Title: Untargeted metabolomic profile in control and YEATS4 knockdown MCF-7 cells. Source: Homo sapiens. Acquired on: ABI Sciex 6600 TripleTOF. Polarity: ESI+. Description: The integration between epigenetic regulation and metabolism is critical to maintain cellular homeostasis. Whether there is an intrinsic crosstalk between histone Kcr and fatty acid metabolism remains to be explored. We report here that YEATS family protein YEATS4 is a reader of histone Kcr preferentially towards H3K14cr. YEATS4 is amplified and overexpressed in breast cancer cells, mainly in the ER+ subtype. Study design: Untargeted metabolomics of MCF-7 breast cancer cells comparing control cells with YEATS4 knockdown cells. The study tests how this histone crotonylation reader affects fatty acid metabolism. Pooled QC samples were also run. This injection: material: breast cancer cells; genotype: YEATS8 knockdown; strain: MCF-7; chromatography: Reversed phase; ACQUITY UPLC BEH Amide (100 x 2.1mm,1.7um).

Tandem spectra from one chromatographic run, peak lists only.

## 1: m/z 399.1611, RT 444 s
mz,abundance
56.052,30
74.060,30
84.046,23
97.031,317
102.058,263
136.065,525
145.037,46
163.048,19
250.101,1000
298.107,61

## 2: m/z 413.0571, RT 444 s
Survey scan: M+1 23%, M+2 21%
mz,abundance
56.974,56
61.013,56
97.031,996
102.060,278
123.057,632
136.066,556
244.046,111
250.106,1000
298.110,167
395.286,111

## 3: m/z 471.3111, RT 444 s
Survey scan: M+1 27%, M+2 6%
mz,abundance
44.050,24
70.070,24
72.083,1000
84.083,24
97.029,36
225.100,93
273.115,36
325.234,36
372.251,36
471.308,242

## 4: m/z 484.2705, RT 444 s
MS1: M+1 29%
mz,abundance
72.080,128
112.088,128
213.129,192
225.102,128
255.118,192
268.140,128
272.148,690
309.972,128
471.317,192
484.277,1000

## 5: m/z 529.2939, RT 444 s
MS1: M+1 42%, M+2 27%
mz,abundance
64.061,93
97.036,93
101.073,185
120.085,185
136.065,278
187.115,185
400.244,185
484.284,185
511.278,278
529.290,1000

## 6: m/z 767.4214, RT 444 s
mz,abundance
86.097,500
136.065,250
214.163,750
224.146,500
242.158,1000
359.176,500
366.153,500
529.315,500
750.327,500
767.412,1000

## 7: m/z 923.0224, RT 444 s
mz,abundance
84.045,250
89.121,125
158.120,125
159.101,250
204.091,125
218.073,125
236.218,125
350.188,375
761.750,250
923.021,1000

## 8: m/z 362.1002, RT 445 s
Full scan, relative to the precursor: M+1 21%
mz,abundance
84.088,33
97.033,49
123.062,121
128.088,33
129.105,65
147.089,49
150.082,1000
239.166,49
241.126,33
362.098,65

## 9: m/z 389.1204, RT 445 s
mz,abundance
46.066,17
70.067,34
81.047,34
122.074,291
129.107,34
150.082,68
152.058,1000
170.076,34
250.041,34
268.057,68

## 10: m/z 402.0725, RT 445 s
mz,abundance
44.051,361
84.088,241
97.025,241
112.051,361
129.104,241
136.065,481
137.061,241
142.033,1000
152.058,602
250.106,481

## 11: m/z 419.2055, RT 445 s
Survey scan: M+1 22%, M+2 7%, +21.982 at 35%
mz,abundance
43.055,109
70.069,327
71.091,218
139.134,218
142.028,218
149.021,218
175.123,719
304.167,948
402.172,218
419.206,1000

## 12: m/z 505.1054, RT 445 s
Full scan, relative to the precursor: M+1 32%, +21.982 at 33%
mz,abundance
72.083,115
82.977,58
86.101,58
95.904,58
97.971,58
114.094,58
116.039,58
152.059,1000
364.077,288
419.209,115

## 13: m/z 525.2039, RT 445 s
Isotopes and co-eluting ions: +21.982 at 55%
mz,abundance
81.019,250
100.027,250
120.048,1000
152.066,750
343.128,500
364.077,500
388.151,750
428.054,500
478.151,500
505.258,500

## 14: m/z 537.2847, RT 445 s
mz,abundance
86.102,500
245.136,500
258.062,750
281.069,500
282.057,1000
415.055,500
416.061,500
475.246,500
478.222,500
504.118,750

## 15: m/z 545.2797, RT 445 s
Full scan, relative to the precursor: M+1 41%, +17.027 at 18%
mz,abundance
123.054,179
147.116,357
149.999,357
152.059,179
301.199,1000
430.243,357
506.016,357
509.109,357
527.261,715
537.289,357

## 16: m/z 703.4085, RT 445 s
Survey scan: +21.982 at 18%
mz,abundance
40.922,250
184.080,250
246.187,250
300.931,250
301.206,500
384.020,250
403.131,250
500.238,500
545.283,750
703.403,1000

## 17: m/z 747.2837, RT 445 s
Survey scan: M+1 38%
mz,abundance
58.066,13
68.013,13
141.859,13
180.092,1000
386.050,25
444.065,25
482.164,25
585.055,25
697.411,25
703.414,25

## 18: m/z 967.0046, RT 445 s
mz,abundance
83.059,96
140.838,96
152.053,192
180.098,385
183.014,96
189.179,96
264.075,96
746.939,192
747.415,288
967.001,1000

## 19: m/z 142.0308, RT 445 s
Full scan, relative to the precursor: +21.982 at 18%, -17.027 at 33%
mz,abundance
42.037,28
44.050,1000
47.996,14
68.059,14
69.051,14
90.062,14
93.115,14
98.985,14
101.035,14
129.862,14

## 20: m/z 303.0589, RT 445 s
mz,abundance
41.978,500
44.051,1000
63.948,500
84.046,1000
85.030,500
94.106,500
97.029,500
98.062,500
98.990,500
102.945,500

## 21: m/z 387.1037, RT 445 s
mz,abundance
59.972,165
70.067,165
74.066,165
120.968,496
122.071,496
126.043,331
164.089,1000
174.048,496
224.024,331
272.173,496

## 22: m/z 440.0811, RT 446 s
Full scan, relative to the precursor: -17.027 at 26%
mz,abundance
72.082,309
76.020,154
90.030,154
114.043,154
115.887,154
123.059,154
134.033,154
140.034,154
150.082,1000
208.074,309

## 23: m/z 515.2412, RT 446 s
mz,abundance
41.030,500
50.950,500
72.090,500
84.920,500
86.098,500
139.033,500
143.024,500
159.988,500
162.978,500
319.707,1000

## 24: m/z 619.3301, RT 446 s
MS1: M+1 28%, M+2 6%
mz,abundance
86.098,20
129.105,30
187.078,20
239.167,20
240.141,20
257.167,20
491.236,30
514.276,39
601.325,30
619.326,1000

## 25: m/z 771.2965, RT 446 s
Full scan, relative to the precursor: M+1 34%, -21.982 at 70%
mz,abundance
70.903,9
129.099,9
131.072,9
136.081,9
156.084,9
186.080,9
601.321,19
619.330,95
629.352,19
771.302,1000

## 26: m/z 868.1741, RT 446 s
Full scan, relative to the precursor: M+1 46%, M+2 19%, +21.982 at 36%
mz,abundance
70.067,185
259.082,185
353.917,185
361.161,185
372.948,185
410.043,185
428.060,185
503.822,185
771.306,1000
868.184,745

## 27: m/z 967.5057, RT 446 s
mz,abundance
139.043,500
151.029,500
177.791,500
205.243,500
217.789,500
230.975,500
259.100,500
277.748,500
398.015,1000
893.980,1000

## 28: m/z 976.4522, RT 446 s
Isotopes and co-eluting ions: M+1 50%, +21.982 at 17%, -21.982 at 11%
mz,abundance
202.802,29
204.091,29
226.124,29
236.935,29
253.158,29
528.214,58
958.425,58
967.510,86
973.455,58
976.465,1000

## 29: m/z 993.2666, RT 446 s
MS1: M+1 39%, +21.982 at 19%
mz,abundance
153.084,41
174.071,41
210.232,41
566.212,124
601.173,83
646.188,83
864.221,166
976.439,260
976.847,83
993.255,1000

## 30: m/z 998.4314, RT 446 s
mz,abundance
200.219,171
202.818,171
253.802,171
264.773,171
266.972,171
325.054,171
333.310,171
348.985,171
993.295,683
998.435,1000

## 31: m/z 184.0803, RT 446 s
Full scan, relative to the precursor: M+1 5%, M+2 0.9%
mz,abundance
45.035,74
60.082,131
71.076,290
80.978,35
86.100,1000
98.988,480
104.110,67
125.006,983
166.069,45
184.078,34

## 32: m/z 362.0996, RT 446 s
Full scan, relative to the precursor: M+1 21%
mz,abundance
70.071,32
80.053,48
86.101,32
97.027,32
123.057,193
129.110,32
136.063,32
147.089,48
150.082,1000
166.073,48

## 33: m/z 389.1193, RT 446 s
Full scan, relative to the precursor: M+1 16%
mz,abundance
81.050,47
101.059,31
102.067,31
122.075,322
129.056,62
150.087,62
152.058,1000
170.068,47
250.035,31
268.050,149

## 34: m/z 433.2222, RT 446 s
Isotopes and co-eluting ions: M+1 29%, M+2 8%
mz,abundance
70.066,179
152.060,269
158.097,269
175.123,507
231.098,179
232.961,179
304.182,269
398.183,358
415.210,269
433.222,1000

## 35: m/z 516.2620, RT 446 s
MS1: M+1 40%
mz,abundance
60.929,65
70.066,65
97.029,65
136.068,130
137.874,65
175.125,130
384.205,130
401.232,949
498.210,130
516.263,1000

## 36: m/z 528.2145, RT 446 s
mz,abundance
56.980,153
65.042,153
129.056,305
138.064,305
184.078,305
186.078,305
204.093,1000
387.067,305
401.240,305
516.263,458

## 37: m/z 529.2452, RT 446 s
mz,abundance
133.025,111
136.066,111
138.057,111
141.101,111
169.073,111
170.085,111
174.793,111
175.114,111
187.115,1000
205.128,865

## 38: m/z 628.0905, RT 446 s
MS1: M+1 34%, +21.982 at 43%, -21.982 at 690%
mz,abundance
129.107,141
174.041,352
186.038,70
186.216,70
187.109,70
200.939,211
296.968,281
314.975,772
466.029,1000
535.831,141

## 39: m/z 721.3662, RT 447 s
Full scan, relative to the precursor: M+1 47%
mz,abundance
48.940,68
112.053,68
147.055,68
316.784,68
322.111,68
330.141,68
387.164,68
466.035,137
471.302,137
721.371,1000

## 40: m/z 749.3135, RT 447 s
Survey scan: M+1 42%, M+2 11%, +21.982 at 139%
mz,abundance
138.064,118
168.075,118
180.096,177
204.089,1000
222.108,118
366.151,520
386.061,177
528.214,849
721.359,177
749.319,315

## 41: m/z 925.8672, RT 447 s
mz,abundance
136.081,1000
196.129,500
204.099,1000
204.865,500
215.852,500
528.214,1000
749.311,1000
791.399,1000
828.283,1000
881.456,1000

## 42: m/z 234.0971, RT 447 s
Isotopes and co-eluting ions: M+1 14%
mz,abundance
56.050,38
58.069,38
78.038,31
80.053,59
83.042,38
84.048,262
106.036,56
111.048,100
123.060,1000
155.074,38

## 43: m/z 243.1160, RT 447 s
mz,abundance
44.055,169
56.049,169
68.052,169
70.067,337
84.046,337
85.075,337
98.985,337
110.075,337
112.044,337
123.055,1000

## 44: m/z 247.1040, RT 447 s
mz,abundance
56.052,36
70.066,27
84.048,27
94.070,27
112.044,27
119.042,27
136.066,1000
148.065,133
149.073,27
230.076,36

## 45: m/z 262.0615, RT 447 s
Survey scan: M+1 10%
mz,abundance
44.050,27
60.083,73
71.076,47
86.098,454
158.957,111
166.963,34
184.970,1000
202.980,145
244.048,43
262.065,34

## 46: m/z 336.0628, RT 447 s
mz,abundance
84.046,270
86.098,146
97.029,1000
98.035,250
104.109,73
123.058,601
124.041,864
126.056,347
127.042,73
184.968,315

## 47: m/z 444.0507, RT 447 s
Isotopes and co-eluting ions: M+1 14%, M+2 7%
mz,abundance
70.067,95
97.030,95
112.054,63
124.066,32
135.032,63
144.065,32
152.061,1000
206.265,63
246.114,95
346.044,95

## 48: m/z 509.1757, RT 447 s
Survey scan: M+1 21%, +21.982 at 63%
mz,abundance
84.045,295
127.840,295
128.071,295
130.054,295
152.061,295
174.078,1000
308.104,589
344.105,589
362.114,442
509.169,442

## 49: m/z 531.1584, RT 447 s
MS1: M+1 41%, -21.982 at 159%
mz,abundance
46.031,29
47.937,29
86.097,57
102.050,29
112.055,29
125.004,29
184.078,1000
330.097,57
401.040,57
504.089,57

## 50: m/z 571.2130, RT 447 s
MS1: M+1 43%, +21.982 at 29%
mz,abundance
41.905,85
58.975,85
70.063,85
142.032,85
152.929,85
184.080,256
259.108,171
295.098,1000
496.141,171
571.211,256

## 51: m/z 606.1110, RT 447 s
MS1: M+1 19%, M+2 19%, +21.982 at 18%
mz,abundance
152.061,1000
186.080,36
197.922,18
219.170,18
232.026,18
295.103,36
346.055,36
444.053,438
544.109,36
606.116,36

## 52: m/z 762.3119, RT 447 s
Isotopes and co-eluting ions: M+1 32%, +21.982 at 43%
mz,abundance
106.051,66
126.057,194
152.063,131
186.082,131
204.095,788
274.103,131
291.138,66
292.117,272
309.143,1000
471.194,131

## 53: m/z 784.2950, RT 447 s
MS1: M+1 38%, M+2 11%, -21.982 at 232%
mz,abundance
204.095,54
213.065,27
222.059,27
309.145,81
368.010,54
406.150,54
493.187,315
564.062,54
762.396,54
784.293,1000

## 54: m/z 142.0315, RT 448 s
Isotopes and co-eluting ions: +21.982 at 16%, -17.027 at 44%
mz,abundance
42.036,28
44.052,1000
45.047,14
52.950,14
69.045,28
71.060,14
73.945,14
80.020,14
81.041,14
98.987,14

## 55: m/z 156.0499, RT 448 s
mz,abundance
56.050,114
58.067,85
66.033,21
68.052,54
81.047,78
82.055,230
83.062,688
93.047,421
95.062,95
110.074,1000

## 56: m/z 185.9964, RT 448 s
mz,abundance
56.049,148
70.067,197
82.055,197
83.064,713
86.096,349
93.045,322
95.062,197
100.991,246
110.075,1000
127.007,495

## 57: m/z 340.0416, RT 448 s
mz,abundance
72.084,179
76.043,179
84.051,179
86.096,359
107.997,179
123.062,269
131.046,449
181.064,269
184.080,269
262.950,1000

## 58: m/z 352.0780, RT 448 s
mz,abundance
46.067,1000
70.076,250
71.077,250
76.030,250
84.045,250
123.060,500
152.058,750
186.036,500
243.048,750
314.209,500

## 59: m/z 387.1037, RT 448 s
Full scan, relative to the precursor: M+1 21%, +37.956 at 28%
mz,abundance
70.068,250
102.040,250
119.014,250
120.971,500
122.074,750
123.058,250
126.034,250
164.092,1000
215.113,500
368.976,500

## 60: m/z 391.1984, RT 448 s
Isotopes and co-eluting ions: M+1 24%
mz,abundance
70.067,168
102.058,168
122.077,168
129.105,252
130.089,168
147.116,336
149.030,1000
152.059,168
262.160,252
373.172,252

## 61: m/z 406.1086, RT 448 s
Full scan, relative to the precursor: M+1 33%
mz,abundance
74.971,333
81.040,333
87.124,333
110.075,333
111.064,333
149.031,333
181.066,667
293.110,667
331.071,1000
406.113,667

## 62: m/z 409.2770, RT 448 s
mz,abundance
46.068,333
101.017,333
121.966,333
129.081,333
130.052,333
133.042,333
138.106,1000
147.084,333
226.113,667
244.173,667

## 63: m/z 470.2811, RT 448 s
mz,abundance
84.082,1000
97.026,66
128.071,66
179.050,88
208.065,156
238.074,88
274.098,110
386.121,231
434.143,88
470.286,380

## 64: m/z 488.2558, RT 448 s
mz,abundance
70.068,169
84.085,337
86.097,337
90.936,169
129.107,506
147.118,337
240.145,337
373.221,1000
386.110,337
470.273,675

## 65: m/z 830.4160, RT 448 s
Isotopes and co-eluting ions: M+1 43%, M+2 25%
mz,abundance
70.066,134
136.078,67
205.942,67
223.070,67
330.299,134
488.280,134
584.273,134
602.271,200
683.356,267
830.410,1000

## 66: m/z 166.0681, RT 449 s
mz,abundance
47.974,146
56.036,146
74.025,146
77.042,292
82.997,146
84.004,292
88.031,146
103.059,729
107.076,292
120.087,1000

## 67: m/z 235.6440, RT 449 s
mz,abundance
42.035,29
67.054,29
70.065,365
72.083,320
82.070,29
84.082,1000
85.087,29
98.060,49
129.108,135
153.864,39

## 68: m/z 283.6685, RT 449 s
mz,abundance
54.976,250
70.066,500
81.036,500
83.061,500
84.082,1000
108.047,500
124.941,750
126.054,750
136.064,750
225.138,500

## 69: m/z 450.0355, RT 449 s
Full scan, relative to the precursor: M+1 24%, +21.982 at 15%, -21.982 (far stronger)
mz,abundance
74.097,333
97.029,333
104.057,333
110.080,667
119.029,333
200.947,1000
216.991,667
238.128,667
250.117,667
314.975,667

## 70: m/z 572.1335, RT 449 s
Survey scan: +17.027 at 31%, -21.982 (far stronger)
mz,abundance
86.098,107
101.073,107
129.163,107
134.052,107
136.061,107
152.054,107
184.076,107
265.085,213
443.094,427
572.132,1000

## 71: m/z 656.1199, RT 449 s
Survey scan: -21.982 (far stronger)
mz,abundance
101.015,250
170.809,250
175.944,250
209.145,250
228.089,250
348.081,500
572.125,500
594.115,1000
638.117,500
656.113,1000

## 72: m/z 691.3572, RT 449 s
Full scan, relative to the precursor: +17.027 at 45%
mz,abundance
51.078,130
327.386,130
351.419,130
363.986,130
387.210,130
421.407,130
424.913,130
430.220,130
462.694,130
691.348,1000

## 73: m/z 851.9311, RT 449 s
mz,abundance
54.901,104
70.069,104
121.088,104
142.042,104
187.118,104
197.209,208
200.045,104
690.274,208
691.359,208
851.935,1000

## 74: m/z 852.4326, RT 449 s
mz,abundance
70.065,242
106.982,121
121.979,121
233.139,121
251.305,121
286.740,121
291.757,121
750.861,242
751.366,242
852.432,1000

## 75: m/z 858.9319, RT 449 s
mz,abundance
180.098,102
187.076,102
204.035,102
229.886,102
232.905,102
312.968,102
823.157,205
841.165,205
852.424,307
858.935,1000

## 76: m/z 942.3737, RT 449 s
mz,abundance
44.007,81
106.093,81
185.130,81
216.021,81
301.938,81
305.917,81
310.155,81
635.263,324
858.948,243
942.380,1000

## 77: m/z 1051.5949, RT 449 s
mz,abundance
237.084,333
311.334,333
491.363,333
511.840,333
587.209,333
592.308,333
918.469,667
942.389,667
1033.977,667
1051.590,1000

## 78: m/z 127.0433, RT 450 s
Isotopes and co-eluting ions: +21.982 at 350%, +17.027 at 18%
mz,abundance
41.038,428
43.020,1000
54.038,428
54.951,428
58.069,428
58.985,428
65.049,500
67.035,500
81.042,500
85.078,1000

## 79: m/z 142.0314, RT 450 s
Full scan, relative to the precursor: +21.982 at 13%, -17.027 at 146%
mz,abundance
42.036,20
44.051,1000

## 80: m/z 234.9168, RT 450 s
mz,abundance
55.054,134
56.049,535
70.068,401
84.082,669
85.052,268
123.055,987
124.060,1000
136.936,401
174.878,268
190.164,268

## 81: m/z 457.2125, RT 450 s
mz,abundance
70.070,333
102.057,333
123.060,333
124.061,667
126.064,667
199.116,667
225.167,333
227.118,333
261.035,667
360.167,1000

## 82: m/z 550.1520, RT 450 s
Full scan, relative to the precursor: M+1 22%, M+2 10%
mz,abundance
177.040,1000
211.080,58
231.051,401
243.055,370
245.068,138
275.023,77
318.072,125
421.103,618
475.122,338
550.154,150

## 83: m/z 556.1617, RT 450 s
mz,abundance
70.064,400
130.047,200
136.114,200
177.038,400
231.055,600
298.063,400
318.077,400
421.118,400
427.112,1000
550.154,400

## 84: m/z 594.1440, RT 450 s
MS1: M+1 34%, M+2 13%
mz,abundance
136.046,178
177.034,858
231.055,444
235.035,178
243.055,444
245.066,355
271.028,266
275.032,266
421.106,1000
475.113,355

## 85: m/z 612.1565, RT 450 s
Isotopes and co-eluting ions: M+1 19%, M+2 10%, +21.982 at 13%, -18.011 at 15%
mz,abundance
177.038,501
231.051,152
243.048,171
245.070,59
275.020,89
306.089,150
318.067,106
421.100,1000
475.113,262
550.147,290

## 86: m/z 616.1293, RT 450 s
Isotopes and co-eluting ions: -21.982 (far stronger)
mz,abundance
177.034,435
231.047,327
243.057,189
275.023,114
306.091,189
308.096,114
421.098,1000
475.101,457
550.154,898
616.128,189

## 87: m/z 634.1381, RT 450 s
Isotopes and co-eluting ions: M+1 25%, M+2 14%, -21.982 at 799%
mz,abundance
296.093,28
299.024,21
330.082,48
386.058,21
443.082,145
505.099,21
527.105,21
554.120,35
555.116,35
572.131,1000

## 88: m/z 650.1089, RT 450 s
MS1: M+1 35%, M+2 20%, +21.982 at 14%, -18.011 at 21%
mz,abundance
221.151,129
344.029,129
443.067,194
459.055,129
554.126,129
564.175,129
572.138,619
588.104,1000
632.096,323
650.111,129

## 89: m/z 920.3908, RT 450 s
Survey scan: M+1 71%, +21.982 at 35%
mz,abundance
204.091,201
248.136,402
290.098,201
350.174,201
451.212,1000
588.115,201
604.083,201
613.285,201
673.272,302
920.395,399

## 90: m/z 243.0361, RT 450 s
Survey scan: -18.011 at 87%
mz,abundance
68.046,250
69.036,500
70.069,250
81.034,500
82.068,250
85.082,500
86.100,500
88.040,250
98.984,1000
215.056,500

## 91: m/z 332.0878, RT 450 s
mz,abundance
78.038,31
80.052,46
97.033,105
98.994,31
102.058,46
106.032,61
123.055,855
136.063,1000
152.073,61
198.082,61

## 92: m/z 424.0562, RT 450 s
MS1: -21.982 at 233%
mz,abundance
86.101,200
87.055,200
97.032,400
120.971,400
123.060,1000
124.080,200
136.066,600
142.023,200
164.011,200
283.028,800

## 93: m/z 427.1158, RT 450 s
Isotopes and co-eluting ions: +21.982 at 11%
mz,abundance
130.057,357
136.063,252
177.035,1000
231.055,512
235.031,315
244.046,778
298.063,578
350.032,315
368.046,252
409.107,362

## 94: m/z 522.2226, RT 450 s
mz,abundance
72.085,500
85.883,500
86.101,500
126.059,500
130.055,500
176.928,500
177.999,500
192.152,1000
244.048,1000
477.190,1000

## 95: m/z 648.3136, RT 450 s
mz,abundance
63.039,500
76.030,500
87.984,500
129.105,500
177.038,500
184.076,500
194.164,500
237.067,500
301.148,1000
611.609,1000

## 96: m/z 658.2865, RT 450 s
mz,abundance
151.065,133
180.086,1000
226.115,133
227.082,66
284.313,66
317.704,133
329.199,66
362.119,66
504.313,133
648.300,133

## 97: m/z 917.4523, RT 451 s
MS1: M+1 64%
mz,abundance
87.061,44
103.026,44
180.100,44
184.080,44
210.960,44
254.236,44
257.918,44
602.292,89
770.369,133
917.460,1000

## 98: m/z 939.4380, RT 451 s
mz,abundance
184.084,333
215.105,333
296.041,333
303.763,333
342.678,333
395.202,333
439.304,333
444.257,667
488.237,333
917.447,1000

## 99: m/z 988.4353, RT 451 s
mz,abundance
102.054,137
135.902,137
185.136,137
219.145,137
223.129,137
531.227,274
862.374,274
939.453,274
982.498,274
988.427,1000

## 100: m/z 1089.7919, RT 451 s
mz,abundance
217.926,500
342.254,1000
387.852,500
481.174,500
484.762,500
536.989,500
542.304,500
613.334,500
988.171,1000
988.423,1000

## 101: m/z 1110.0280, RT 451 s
mz,abundance
166.831,500
176.788,500
184.070,500
204.095,1000
269.232,500
294.251,500
294.881,500
342.246,500
1089.784,1000
1110.021,1000

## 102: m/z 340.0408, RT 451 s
mz,abundance
70.067,100
86.101,986
131.053,200
181.068,150
184.080,249
185.079,249
236.941,150
262.960,1000
280.965,249
322.035,249

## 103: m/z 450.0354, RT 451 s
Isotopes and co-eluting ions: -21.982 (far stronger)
mz,abundance
136.064,435
147.079,290
198.981,290
200.941,997
216.991,435
236.941,290
250.108,1000
262.948,435
280.965,290
296.963,435

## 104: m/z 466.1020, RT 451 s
mz,abundance
142.032,369
146.987,244
154.040,146
184.078,244
206.065,1000
216.042,146
234.049,244
250.099,146
319.073,466
337.074,146

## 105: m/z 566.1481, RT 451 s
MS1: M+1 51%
mz,abundance
112.055,304
161.908,304
206.061,457
228.197,304
231.060,457
291.016,457
334.080,304
420.190,304
437.103,1000
491.114,884

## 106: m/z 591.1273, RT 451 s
mz,abundance
184.084,580
244.046,606
250.101,253
342.035,81
408.059,81
438.067,81
456.068,202
475.126,121
573.124,225
591.128,1000

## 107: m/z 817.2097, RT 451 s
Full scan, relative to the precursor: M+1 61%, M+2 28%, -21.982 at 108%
mz,abundance
145.015,274
161.796,137
177.896,137
183.000,137
184.086,1000
204.065,137
206.065,412
342.028,274
755.216,549
799.214,412

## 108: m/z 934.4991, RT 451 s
mz,abundance
136.079,89
184.072,89
186.101,44
209.981,44
698.346,89
701.403,89
817.470,89
865.022,89
928.874,133
934.493,1000

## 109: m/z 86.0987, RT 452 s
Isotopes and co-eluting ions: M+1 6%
mz,abundance
43.065,428
44.015,500
44.983,428
46.986,428
48.008,428
56.053,1000
58.025,428
65.090,428
68.065,428
69.061,500

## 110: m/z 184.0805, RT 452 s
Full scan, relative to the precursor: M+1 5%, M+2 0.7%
mz,abundance
45.035,110
60.082,93
71.075,240
80.975,23
86.098,849
98.987,521
104.110,52
125.004,1000
166.069,29
184.080,29

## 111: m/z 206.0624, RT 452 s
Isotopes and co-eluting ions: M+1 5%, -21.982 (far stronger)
mz,abundance
56.050,66
60.081,138
71.075,364
80.975,74
86.100,1000
98.988,796
104.109,87
125.003,922
166.069,68
184.082,94

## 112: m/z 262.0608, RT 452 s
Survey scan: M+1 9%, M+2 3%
mz,abundance
60.081,35
71.075,51
86.098,431
158.955,86
166.962,45
184.974,1000
202.984,66
244.047,35
262.061,24

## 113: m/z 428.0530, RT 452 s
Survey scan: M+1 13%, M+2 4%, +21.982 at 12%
mz,abundance
71.075,25
86.098,145
136.066,1000
158.955,25
184.972,244
202.984,31
244.047,48
245.058,25
262.056,25
348.090,131

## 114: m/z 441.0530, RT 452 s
mz,abundance
104.106,231
122.075,231
130.052,231
136.068,1000
184.086,231
225.098,231
258.126,346
273.120,346
348.085,346
361.089,574

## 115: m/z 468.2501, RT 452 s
mz,abundance
60.045,667
70.069,1000
136.065,667
152.067,1000
155.087,667
175.081,667
184.088,667
348.208,667
396.229,667
468.244,667

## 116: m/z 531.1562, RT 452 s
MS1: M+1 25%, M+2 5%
mz,abundance
184.078,1000

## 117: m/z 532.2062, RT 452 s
mz,abundance
55.018,62
86.102,41
106.054,282
125.004,82
136.070,41
143.024,62
145.058,41
184.078,1000
185.087,261
232.087,41

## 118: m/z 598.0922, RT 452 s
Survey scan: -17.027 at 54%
mz,abundance
69.034,13
97.031,1000
176.999,20
209.066,18
227.074,47
274.981,144
292.990,113
307.044,107
405.025,744
